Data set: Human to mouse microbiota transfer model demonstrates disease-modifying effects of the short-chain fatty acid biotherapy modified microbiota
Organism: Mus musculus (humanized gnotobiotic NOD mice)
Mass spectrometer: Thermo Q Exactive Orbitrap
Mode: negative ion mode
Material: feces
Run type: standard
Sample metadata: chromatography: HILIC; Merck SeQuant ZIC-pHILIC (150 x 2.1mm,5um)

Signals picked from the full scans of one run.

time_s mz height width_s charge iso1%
505 96.9697 2.5e5 9 - -
511 96.9697 2.4e5 11 - -
512 350.8695 2.5e5 214 - -
513 163.0400 1.7e7 14 1 10
513 119.0501 1.5e6 14 1 8
517 87.0086 3.4e5 5 - -
517 106.0410 3.1e5 6 - -
518 90.9712 3.8e5 7 - -
522 87.0087 5.7e5 11 - -
525 90.9712 3.6e5 8 - -
525 172.9578 3.3e5 4 - -
525 106.0410 2.2e5 4 - -
525 105.9358 2.2e5 4 - -
525 116.9284 1.4e5 4 - -
532 96.9697 2.7e5 31 - -
533 166.0372 2.7e5 12 - -
537 185.0819 1.6e5 15 1 11
558 185.1056 2.8e5 153 - -
559 371.2185 9.5e5 162 1 22
565 163.0400 6.5e5 14 1 12
579 272.9217 2.1e5 373 - -
591 129.0193 3.0e5 21 - -
595 106.0409 2.3e5 4 - -
597 197.0454 2.3e7 14 1 10
598 137.0243 1.3e6 15 1 7
598 219.0273 1.5e5 14 - -
599 197.0382 3.4e5 13 1 8
599 96.9697 3.1e5 50 - -
602 197.0159 1.6e5 9 - -
605 89.0243 4.5e5 11 1 7
606 103.0400 1.0e6 13 1 5
609 106.0410 1.4e5 5 - -
615 96.9697 3.1e5 20 - -
618 91.0399 2.3e5 5 - -
621 151.0400 3.7e5 28 - -
622 169.0505 2.6e5 20 - -
623 130.0873 7.2e6 15 1 7
623 283.1640 2.2e5 11 1 17
623 170.0798 2.1e5 16 - -
624 214.0697 2.3e5 17 - -
628 91.0400 9.7e5 13 1 4
630 128.0353 5.0e5 15 1 6
635 237.0914 2.5e5 15 1 10
671 408.8545 1.5e5 102 - -
676 355.8726 1.6e5 112 - -
679 187.0975 2.1e5 17 - -
681 347.8856 6.3e5 191 - -
685 171.0660 1.8e5 13 - -
685 718.7599 1.7e5 158 - -
687 294.9034 1.5e6 301 1 5
687 162.9600 9.0e5 409 - -
687 312.9146 5.9e5 337 - -
687 236.1052 1.7e5 27 - -
688 90.9713 8.1e5 95 - -
688 159.0428 5.6e5 8 - -
688 159.0840 4.2e5 14 - -
688 168.0500 1.5e5 155 - -
689 122.9675 1.5e6 263 - -
689 268.9243 3.0e5 334 - -
689 546.8229 2.5e5 206 - -
689 930.6879 1.7e5 181 - -
690 159.0661 9.3e7 14 1 8
690 115.0763 3.9e6 14 1 8
690 334.8961 1.8e6 330 - -
690 166.9573 1.1e6 167 - -
690 440.8601 7.2e5 254 - -
690 824.7245 3.6e5 206 - -
691 400.8675 2.1e6 292 1 7
691 506.8317 6.2e5 245 - -
691 484.8502 2.7e5 310 - -
692 101.9808 3.2e5 24 - -
692 456.8327 1.6e5 39 - -
693 146.9658 3.0e6 17 - -
693 145.9707 2.3e5 22 - -
694 612.7961 5.4e5 246 1 16
700 134.8652 8.3e5 4 - -
700 132.8677 7.6e5 4 - -
700 136.8627 3.0e5 4 - -
700 105.9358 1.7e5 4 - -
700 116.9284 1.6e5 4 - -
728 489.3027 2.6e5 362 - -
729 367.8815 5.0e5 185 - -
731 145.0505 1.5e7 13 1 7
732 101.0606 2.3e5 14 - -
734 98.9667 2.4e5 111 - -
740 163.0612 1.7e5 17 - -
745 378.8869 1.7e5 320 - -
747 184.9679 1.7e6 338 - -
750 226.9963 3.5e5 29 1 9
751 208.9857 1.7e5 29 - -
751 556.8068 1.4e5 125 - -
752 254.0154 2.9e5 32 - -
752 236.0047 1.4e5 32 - -
754 417.8554 3.4e5 207 - -
755 140.9781 7.6e5 343 - -
757 129.0193 5.5e5 27 1 7
758 191.0196 1.0e6 18 1 7
761 100.9855 6.7e6 366 - -
762 144.9754 3.4e6 344 - -
764 311.8915 4.0e5 263 - -
